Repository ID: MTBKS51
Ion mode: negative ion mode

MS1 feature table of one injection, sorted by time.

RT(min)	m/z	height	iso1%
8.66	115.922	2.1e1	-
8.67	180.868	1.0e1	-
8.67	101.942	7.5e0	-
8.68	122.895	9.1e0	-
8.68	125.875	4.5e1	-
8.68	168.840	2.7e1	-
8.68	141.869	1.0e1	-
8.69	164.839	1.0e1	-
8.69	172.878	5.7e0	-
8.70	173.871	1.1e1	-
8.71	160.844	4.0e1	-
8.71	145.932	1.5e1	-
8.71	103.924	1.1e1	-
8.71	206.974	7.1e0	-
8.71	153.873	5.5e0	-
8.72	183.018	1.3e1	-
8.73	170.832	3.4e1	-
8.73	179.837	9.1e0	-
8.73	189.861	4.3e0	-
8.73	197.899	4.1e0	-
8.74	128.929	4.1e0	-
8.75	197.810	3.8e1	-
8.75	176.831	9.1e0	-
8.76	218.870	8.1e0	-
8.77	146.939	1.3e1	-
8.77	469.748	5.1e0	-
8.79	141.873	1.5e1	-
8.79	178.865	5.1e0	-
8.79	164.837	1.1e1	-
8.80	208.821	4.1e0	-
8.81	114.938	8.1e0	-
8.82	103.920	1.3e1	-
8.82	199.850	5.1e0	-
8.83	165.864	7.1e0	-
8.84	127.872	2.7e1	-
8.84	134.987	9.1e0	-
8.84	176.832	8.1e0	-
8.84	178.978	7.1e0	-
8.84	114.932	1.0e1	-
8.84	182.860	6.1e0	-
8.84	138.013	4.1e0	-
8.85	197.811	4.1e1	-
8.86	172.831	3.3e1	-
8.86	164.841	1.5e1	-
8.87	195.809	3.7e1	-
8.88	118.927	5.1e0	-
8.89	189.860	7.1e0	-
8.90	160.841	3.6e1	-
8.90	141.875	1.1e1	-
8.91	339.190	6.1e0	-
8.92	168.834	2.9e1	-
8.92	173.871	1.2e1	-
8.93	510.037	1.3e1	-
8.93	150.907	6.1e0	-
8.94	678.004	6.1e0	-
8.95	172.832	3.6e1	-
8.95	122.896	8.1e0	-
8.95	127.872	2.6e1	-
8.95	161.867	1.9e1	-
8.95	520.059	1.8e1	-
8.96	183.017	1.8e1	-
8.97	170.832	4.6e1	-
8.97	129.866	1.0e1	-
8.98	145.930	1.3e1	-
9.00	176.833	1.0e1	-
9.01	162.841	3.6e1	-
9.01	117.927	2.0e1	-
9.01	532.073	6.1e0	-
9.02	168.838	3.3e1	-
9.04	162.982	1.2e1	-
9.06	368.977	8.8e0	-
9.06	135.901	6.1e0	-
9.06	136.878	1.1e1	-
9.07	647.021	1.4e1	-
9.07	101.936	6.1e0	-
9.08	127.869	2.8e1	-
9.08	520.064	1.8e1	-
9.08	118.992	7.1e0	-
9.09	531.089	3.7e1	-
9.10	170.834	4.8e1	-
9.10	168.838	3.4e1	-
9.10	174.867	7.5e0	-
9.10	129.869	6.2e0	-
9.11	102.949	2.8e1	-
9.11	510.028	1.3e1	-
9.12	512.021	8.1e0	-
9.13	145.936	1.0e1	-
9.14	125.871	4.4e1	-
9.14	173.875	1.5e1	-
9.14	141.868	1.4e1	-
9.14	207.834	1.0e1	-
9.15	197.809	4.3e1	-
9.15	126.883	5.9e0	-
9.17	161.864	1.6e1	-
9.18	160.842	4.5e1	-
9.18	172.829	4.0e1	-
9.18	511.099	7.1e0	-
9.18	136.912	4.1e0	-
9.19	123.903	1.0e1	-
9.20	115.920	3.3e1	-
9.20	151.872	5.1e0	-
9.21	157.864	8.7e0	-
9.22	205.842	8.1e0	-
9.23	197.809	3.7e1	-
9.23	159.870	1.5e1	-
9.23	134.990	1.0e1	-
9.23	101.939	9.1e0	-
9.23	112.985	5.1e0	-
9.23	100.929	1.8e1	-
9.24	102.948	2.1e1	-
9.24	146.939	1.0e1	-
9.25	183.013	1.5e1	-
9.25	124.892	5.1e0	-
9.27	157.862	5.9e0	-
9.27	165.866	5.1e0	-
9.28	134.889	2.9e1	-
9.29	520.060	1.5e1	-
9.29	178.975	7.7e0	-
9.29	134.981	7.2e0	-
9.29	316.723	6.1e0	-
9.30	163.861	1.4e1	-
9.31	179.841	8.1e0	-
9.31	206.823	7.1e0	-
9.32	164.836	1.8e1	-
9.33	530.091	5.3e1	-
9.33	112.987	6.1e0	-
9.34	161.862	1.4e1	-
9.34	168.980	7.2e0	-
9.34	159.876	1.3e1	-
9.34	103.919	8.3e0	-
9.37	170.834	4.9e1	-
9.38	122.891	7.6e0	-
9.39	100.928	2.0e1	-
9.39	339.205	9.0e0	-
9.39	134.983	9.1e0	-
9.40	162.839	4.8e1	-
9.40	102.948	2.8e1	-
9.40	100.933	1.5e1	-
9.40	114.935	1.3e1	-
9.40	173.871	1.2e1	-
9.40	179.847	1.0e1	-
9.41	236.104	1.5e1	-
9.42	205.832	6.6e0	-
9.42	135.896	6.1e0	-
9.43	160.842	3.8e1	-
9.43	127.869	3.1e1	-
9.43	141.870	1.5e1	-
9.43	326.772	4.1e0	-
9.44	177.850	1.0e1	-
9.45	197.808	4.5e1	-
9.45	136.870	1.6e1	-
9.46	236.100	2.2e1	-
9.47	173.868	1.3e1	-
9.49	115.919	3.1e1	-
9.49	143.861	1.1e1	-
9.49	176.832	8.1e0	-
9.50	162.985	8.8e0	-
9.50	125.874	4.3e1	-
9.50	103.920	1.5e1	-
9.50	157.864	8.2e0	-
9.50	129.862	4.1e0	-
9.50	243.802	4.1e0	-
9.51	195.811	4.4e1	-
9.52	180.865	1.3e1	-
9.52	122.892	9.1e0	-
9.52	179.849	8.1e0	-
9.53	136.874	1.5e1	-
9.53	145.927	1.1e1	-
9.54	112.981	7.1e0	-
9.54	147.891	4.1e0	-
9.55	328.770	4.1e0	-
9.56	100.930	2.3e1	-
9.56	141.873	1.2e1	-
9.57	127.871	3.0e1	-
9.57	316.731	1.0e1	-
9.57	144.906	4.1e0	-
9.58	168.837	3.9e1	-
9.58	117.928	2.2e1	-
9.58	159.870	1.4e1	-
9.60	164.837	2.4e1	-
9.60	151.876	1.1e1	-
9.61	172.828	3.7e1	-
9.61	270.867	6.1e0	-
9.61	128.875	5.0e0	-
9.61	201.806	7.1e0	-
9.62	101.940	9.8e0	-
9.62	122.897	7.1e0	-
9.62	123.902	5.1e0	-
9.63	137.008	3.6e1	-
9.63	102.948	1.8e1	-
9.63	103.921	1.6e1	-
9.63	125.922	7.5e0	-
9.64	115.917	2.6e1	-
9.64	188.851	7.8e0	-
9.66	172.832	4.4e1	-
9.66	135.900	1.1e1	-
9.66	224.826	4.1e0	-
9.67	112.985	7.1e0	-
9.67	125.872	4.4e1	-
9.67	134.986	9.1e0	-
